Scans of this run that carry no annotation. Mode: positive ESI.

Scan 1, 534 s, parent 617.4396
# m/z (Th), Relative
195.0978, 9
263.1613, 24
307.1868, 11
333.1651, 10
345.2025, 10
363.2127, 37
411.3599, 20
615.4277, 24
615.5861, 14
617.4395, 100

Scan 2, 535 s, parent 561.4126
# m/z (Th), Relative
191.0716, 3
262.1486, 3
275.1246, 7
277.1375, 5
279.1549, 6
280.2597, 4
515.3087, 6
559.4013, 7
559.5170, 7
561.4115, 100

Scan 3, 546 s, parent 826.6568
# m/z (Th), Relative
213.1840, 6
219.1365, 6
227.2004, 100
228.2058, 15
255.2330, 17
281.2443, 6
283.2616, 13
385.1632, 6
519.3981, 7
826.6597, 8

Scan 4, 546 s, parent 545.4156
# m/z (Th), Relative
233.1139, 100
234.1184, 14
251.1267, 6
261.1452, 4
263.1611, 58
264.1646, 10
545.4157, 41

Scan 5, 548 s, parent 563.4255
# m/z (Th), Relative
107.9666, 4
191.0270, 4
280.1585, 4
281.2893, 5
282.2805, 6
310.3042, 7
560.3833, 4
561.3228, 6
561.4028, 5
563.4261, 100

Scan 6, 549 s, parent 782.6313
# m/z (Th), Relative
109.0618, 14
135.0831, 18
199.1684, 37
227.2004, 100
228.2016, 15
255.2353, 31
483.2692, 15
499.2697, 14
501.2814, 26
780.5742, 21

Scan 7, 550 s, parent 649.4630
# m/z (Th), Relative
211.0934, 35
281.2480, 22
297.2739, 16
317.1731, 17
334.1763, 18
335.1781, 40
363.2145, 19
646.4703, 92
647.4755, 100
649.4669, 57

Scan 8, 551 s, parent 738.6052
# m/z (Th), Relative
169.1946, 4
199.1687, 5
227.1996, 100
228.2045, 14
255.2313, 19
735.5344, 4
738.5997, 5

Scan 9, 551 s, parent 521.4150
# m/z (Th), Relative
95.0887, 10
100.0962, 8
107.0828, 8
124.0880, 9
135.1191, 8
147.1230, 7
270.3138, 9
475.3709, 9
519.2776, 8
521.4145, 100

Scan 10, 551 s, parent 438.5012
# m/z (Th), Relative
209.0745, 5
214.2547, 10
215.2615, 4
217.1913, 5
228.2706, 7
229.2677, 5
256.3007, 7
270.3126, 7
271.3201, 5
438.5022, 100

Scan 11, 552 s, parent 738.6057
# m/z (Th), Relative
199.1680, 22
227.1998, 100
228.2047, 14
255.2329, 12
269.2414, 11
281.2447, 14
445.2920, 16
485.2866, 12
735.5008, 16
736.5074, 14

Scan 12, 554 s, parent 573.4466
# m/z (Th), Relative
81.0692, 4
261.1455, 100
262.1476, 15
289.1765, 4
411.3607, 41
412.3615, 19
573.4442, 19

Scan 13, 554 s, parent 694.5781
# m/z (Th), Relative
199.1669, 4
213.1847, 5
227.1993, 100
228.2028, 18
255.2306, 16
309.2767, 14
310.2784, 5
311.2896, 4
694.5750, 5

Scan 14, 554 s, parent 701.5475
# m/z (Th), Relative
347.2201, 8
377.2259, 5
401.2292, 7
415.2057, 5
417.2231, 15
418.2309, 7
443.3462, 6
447.2690, 6
699.5341, 100
701.5471, 36

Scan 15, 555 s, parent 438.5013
# m/z (Th), Relative
117.0820, 3
175.1301, 4
214.2483, 9
225.1904, 3
228.2682, 5
256.2998, 7
257.2911, 3
270.3123, 14
305.1711, 3
438.5013, 100

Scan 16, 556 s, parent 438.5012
# m/z (Th), Relative
111.0487, 4
209.0947, 4
214.2530, 11
228.2660, 8
242.2868, 8
256.2997, 15
257.2994, 5
270.3134, 18
271.3221, 5
438.5013, 100

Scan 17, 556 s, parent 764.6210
# m/z (Th), Relative
191.1787, 12
225.1857, 19
253.2162, 100
254.2182, 21
281.2482, 32
761.5491, 18
761.5942, 13
762.5343, 12
762.5778, 10
764.6187, 12

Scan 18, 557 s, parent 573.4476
# m/z (Th), Relative
196.1062, 11
225.1841, 48
226.1925, 14
239.2027, 19
261.1453, 90
262.1516, 25
275.1624, 75
276.1697, 15
289.1772, 27
573.4449, 100

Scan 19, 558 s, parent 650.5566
# m/z (Th), Relative
199.1673, 8
213.1846, 10
227.2010, 100
228.2028, 14
255.2324, 21
256.2345, 8
363.2139, 7
364.2158, 5
648.4544, 9
648.4860, 5

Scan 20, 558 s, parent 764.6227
# m/z (Th), Relative
209.1157, 15
225.1860, 27
227.1990, 16
253.2150, 81
254.2187, 15
281.2482, 18
485.2933, 32
760.5956, 54
761.5978, 100
762.5663, 46

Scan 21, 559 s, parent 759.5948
# m/z (Th), Relative
227.1299, 1
227.1995, 1
251.1261, 1
281.2505, 1
431.2722, 1
445.2584, 1
447.2773, 1
756.5357, 2
757.5721, 6
759.5947, 100

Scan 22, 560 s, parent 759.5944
# m/z (Th), Relative
117.0904, 1
227.2012, 1
255.2293, 1
255.2625, 1
281.2475, 1
283.2639, 1
431.2766, 1
756.5364, 1
757.5732, 4
759.5937, 100

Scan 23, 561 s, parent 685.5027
# m/z (Th), Relative
399.2109, 13
401.2275, 100
402.2304, 33
403.2404, 10
559.4309, 7
682.5323, 18
683.4789, 9
683.4886, 15
683.5296, 19
685.4990, 64

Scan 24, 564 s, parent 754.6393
# m/z (Th), Relative
199.1697, 10
213.1843, 7
227.2007, 100
228.2043, 22
241.2162, 21
255.2317, 23
269.2476, 7
283.2614, 10
751.5656, 9
752.6230, 11

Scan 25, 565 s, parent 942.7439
# m/z (Th), Relative
133.0849, 6
227.2015, 15
228.2034, 5
241.2170, 4
255.2317, 100
256.2355, 19
283.2646, 8
942.7416, 17

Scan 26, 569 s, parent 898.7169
# m/z (Th), Relative
133.0859, 5
177.1145, 6
227.1999, 22
228.2048, 4
241.2146, 7
255.2316, 100
256.2357, 13
283.2651, 12
898.7137, 18

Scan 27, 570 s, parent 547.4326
# m/z (Th), Relative
263.1614, 100
264.1650, 21
547.4316, 20

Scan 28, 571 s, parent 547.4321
# m/z (Th), Relative
263.1618, 100
264.1654, 18
547.4320, 20

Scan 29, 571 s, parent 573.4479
# m/z (Th), Relative
233.1148, 100
234.1179, 10
235.1196, 4
251.1264, 7
261.1479, 13
263.1616, 23
264.1628, 6
291.1920, 24
573.4475, 36

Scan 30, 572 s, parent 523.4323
# m/z (Th), Relative
93.0709, 4
163.1513, 3
167.1436, 3
270.3113, 4
271.1254, 3
293.1290, 3
295.1563, 3
298.3432, 5
521.4185, 3
523.4324, 100

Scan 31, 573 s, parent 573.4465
# m/z (Th), Relative
227.2022, 12
233.1140, 100
234.1175, 21
241.2148, 30
261.1439, 22
263.1611, 65
264.1665, 14
291.1905, 19
571.4291, 12
573.4485, 74

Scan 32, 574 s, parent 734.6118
# m/z (Th), Relative
133.0847, 20
225.1846, 20
253.2164, 100
267.2318, 56
447.2731, 23
448.2711, 21
449.2853, 27
731.5431, 65
732.4997, 17
732.5425, 39

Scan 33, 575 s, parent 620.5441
# m/z (Th), Relative
199.1696, 13
213.1847, 6
227.2006, 100
228.2028, 20
241.2145, 24
242.2192, 8
255.2318, 15
269.2461, 19
283.2631, 10
617.4739, 5

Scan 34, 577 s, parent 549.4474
# m/z (Th), Relative
193.0150, 15
254.2120, 4
263.1586, 7
280.2743, 5
298.3431, 4
305.1410, 6
441.2161, 4
547.3566, 8
547.4312, 6
549.4459, 100

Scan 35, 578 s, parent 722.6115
# m/z (Th), Relative
227.2000, 10
241.2166, 9
255.2312, 100
256.2355, 20
283.2628, 9
720.5464, 4
722.6061, 7

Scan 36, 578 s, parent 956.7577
# m/z (Th), Relative
117.0906, 4
133.0863, 5
177.1131, 8
227.2005, 6
241.2154, 4
255.2311, 100
256.2366, 19
269.2469, 35
299.2591, 4
956.7579, 22

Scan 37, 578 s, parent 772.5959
# m/z (Th), Relative
255.2349, 23
309.2757, 34
433.2245, 24
485.2889, 55
486.2848, 24
517.3491, 30
769.5683, 61
769.8705, 20
770.5710, 48
772.5940, 100

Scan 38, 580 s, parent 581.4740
# m/z (Th), Relative
181.1212, 3
193.0807, 3
197.0748, 3
227.1348, 3
256.2356, 3
269.2452, 4
283.2617, 7
284.2747, 3
579.5080, 3
581.4738, 100

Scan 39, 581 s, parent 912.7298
# m/z (Th), Relative
133.0867, 4
177.1120, 4
227.2004, 13
241.2136, 5
255.2310, 100
256.2343, 17
269.2461, 33
270.2498, 6
283.2620, 8
912.7308, 17

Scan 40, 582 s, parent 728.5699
# m/z (Th), Relative
261.1457, 9
401.2296, 8
417.2203, 18
418.2274, 9
419.2375, 9
443.2715, 10
725.5444, 9
726.4960, 8
726.9899, 8
728.5703, 100

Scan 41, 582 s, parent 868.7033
# m/z (Th), Relative
133.0851, 6
227.1990, 11
241.2159, 6
255.2313, 100
256.2330, 30
269.2462, 32
270.2462, 9
271.2578, 5
283.2619, 5
868.7001, 17

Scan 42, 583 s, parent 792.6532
# m/z (Th), Relative
121.1005, 6
135.1190, 7
191.1776, 7
219.2124, 7
227.2029, 8
253.2161, 39
267.2288, 21
281.2469, 100
282.2501, 18
792.6503, 12

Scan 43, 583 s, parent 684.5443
# m/z (Th), Relative
175.1323, 2
207.1386, 1
233.1745, 1
256.2348, 3
257.2375, 1
345.1990, 2
403.2471, 1
431.2760, 3
684.5438, 100

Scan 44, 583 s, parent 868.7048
# m/z (Th), Relative
227.1994, 7
255.2316, 100
256.2353, 16
269.2467, 36
270.2513, 7
283.2614, 5
868.7019, 14

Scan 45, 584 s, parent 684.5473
# m/z (Th), Relative
151.1109, 3
207.1371, 2
283.2635, 2
345.2404, 2
346.2427, 2
347.2174, 2
375.2179, 2
403.2438, 3
431.2767, 5
684.5465, 100

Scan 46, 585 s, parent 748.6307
# m/z (Th), Relative
121.1006, 4
133.0870, 4
219.2112, 6
253.2161, 13
267.2314, 12
281.2482, 100
282.2512, 21
748.6281, 9

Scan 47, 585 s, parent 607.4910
# m/z (Th), Relative
107.0914, 3
113.0581, 2
211.0958, 2
253.1439, 4
283.2610, 5
328.2042, 2
466.4146, 2
604.6110, 3
605.4796, 10
607.4911, 100

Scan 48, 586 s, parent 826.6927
# m/z (Th), Relative
133.0877, 5
227.2016, 8
255.2338, 100
256.2368, 26
269.2495, 40
270.2502, 10
283.2668, 5
824.6876, 13

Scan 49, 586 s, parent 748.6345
# m/z (Th), Relative
121.1019, 5
135.1154, 4
219.2130, 10
253.2181, 30
254.2195, 5
267.2340, 21
281.2495, 100
282.2529, 17
745.5555, 4
748.6310, 8

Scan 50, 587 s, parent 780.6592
# m/z (Th), Relative
117.0914, 6
227.2035, 10
233.1762, 6
241.2180, 34
255.2343, 98
256.2362, 15
269.2491, 100
270.2526, 17
283.2651, 6
778.5869, 5

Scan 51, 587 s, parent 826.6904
# m/z (Th), Relative
227.2018, 10
255.2330, 100
256.2360, 19
269.2487, 44
270.2520, 8
283.2656, 5
824.6851, 12

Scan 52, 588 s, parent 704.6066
# m/z (Th), Relative
121.1007, 4
213.1848, 4
219.2125, 8
253.2181, 14
267.2328, 11
281.2486, 100
282.2515, 17
283.2558, 6
309.2830, 4

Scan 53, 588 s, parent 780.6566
# m/z (Th), Relative
133.0875, 4
177.1130, 7
227.2002, 9
255.2334, 100
256.2359, 18
269.2489, 46
270.2534, 8
283.2633, 5
780.6541, 10

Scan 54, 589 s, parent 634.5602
# m/z (Th), Relative
227.1997, 15
241.2146, 4
255.2316, 100
256.2341, 21
283.2632, 11
347.2183, 12
348.2216, 5

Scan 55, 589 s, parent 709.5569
# m/z (Th), Relative
151.1111, 1
281.2471, 2
282.2504, 4
283.2552, 1
309.2772, 1
361.2388, 1
401.2282, 4
706.4799, 1
707.5513, 1
709.5569, 100

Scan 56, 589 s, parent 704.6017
# m/z (Th), Relative
121.1016, 4
219.2097, 7
237.2207, 6
253.2166, 15
254.2190, 5
267.2312, 9
281.2472, 100
282.2500, 21

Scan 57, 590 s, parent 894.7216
# m/z (Th), Relative
133.0859, 5
219.2102, 8
245.2240, 6
253.2169, 10
267.2311, 16
281.2477, 100
282.2508, 21
283.2607, 7
295.2630, 7
894.7191, 21

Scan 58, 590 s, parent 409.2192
# m/z (Th), Relative
209.0800, 22
214.2538, 39
228.2670, 100
229.2728, 36
243.2902, 26
259.1760, 25
277.1463, 23
310.2047, 20
319.1171, 25
351.1731, 36

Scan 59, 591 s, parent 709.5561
# m/z (Th), Relative
151.1133, 8
223.1285, 7
267.1608, 7
279.1567, 13
282.2507, 8
297.1665, 8
298.1681, 7
401.2289, 39
707.5430, 12
709.5551, 100

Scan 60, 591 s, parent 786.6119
# m/z (Th), Relative
255.2295, 4
256.2340, 4
257.2358, 3
269.2430, 3
270.2466, 3
307.2628, 2
621.4128, 3
783.5960, 5
784.5866, 2
786.6114, 100

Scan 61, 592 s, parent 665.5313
# m/z (Th), Relative
282.2487, 2
283.2629, 4
284.2619, 2
309.2768, 5
310.2838, 2
311.2922, 4
662.4981, 2
663.4366, 1
663.5117, 1
665.5314, 100

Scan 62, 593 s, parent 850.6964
# m/z (Th), Relative
133.0851, 7
219.2102, 8
253.2162, 12
267.2319, 15
281.2471, 100
282.2506, 22
295.2619, 8
850.6956, 19

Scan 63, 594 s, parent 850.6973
# m/z (Th), Relative
121.1011, 10
135.1181, 12
219.2137, 9
253.2169, 28
267.2306, 13
281.2475, 100
282.2505, 19
295.2645, 9
311.2993, 8
850.6939, 22

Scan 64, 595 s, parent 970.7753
# m/z (Th), Relative
177.1112, 8
255.2315, 54
256.2365, 12
257.2500, 5
269.2460, 25
270.2520, 4
283.2620, 100
284.2668, 20
967.7017, 4
970.7720, 32

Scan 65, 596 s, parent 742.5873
# m/z (Th), Relative
256.2351, 4
269.2497, 2
270.2473, 2
307.2671, 2
401.2272, 4
429.2703, 4
575.4628, 2
739.5421, 2
740.5681, 3
742.5881, 100

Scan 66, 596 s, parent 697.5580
# m/z (Th), Relative
207.0640, 4
307.2639, 4
309.2791, 7
311.2943, 11
312.2969, 6
361.2027, 5
385.2352, 4
389.2249, 7
415.2826, 5
697.5562, 100

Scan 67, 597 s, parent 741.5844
# m/z (Th), Relative
200.9501, 3
226.9479, 3
255.2343, 7
257.2460, 3
269.2458, 6
336.9251, 3
401.2285, 3
411.3669, 3
739.6310, 4
741.5850, 100

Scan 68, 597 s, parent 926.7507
# m/z (Th), Relative
89.0599, 11
133.0875, 16
177.1108, 11
226.9525, 17
255.2319, 84
256.2355, 19
269.2470, 45
283.2639, 100
284.2655, 25
926.7449, 25

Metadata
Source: Homo sapiens
Mass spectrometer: maXis
Preparation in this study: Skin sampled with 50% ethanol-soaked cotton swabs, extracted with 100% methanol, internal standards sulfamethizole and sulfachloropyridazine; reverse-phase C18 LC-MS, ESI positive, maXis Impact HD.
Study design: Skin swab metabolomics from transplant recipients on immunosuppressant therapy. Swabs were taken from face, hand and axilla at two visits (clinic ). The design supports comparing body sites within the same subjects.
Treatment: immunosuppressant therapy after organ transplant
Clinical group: transplant recipients, chronic illness
Extract: methanol 100%
Method: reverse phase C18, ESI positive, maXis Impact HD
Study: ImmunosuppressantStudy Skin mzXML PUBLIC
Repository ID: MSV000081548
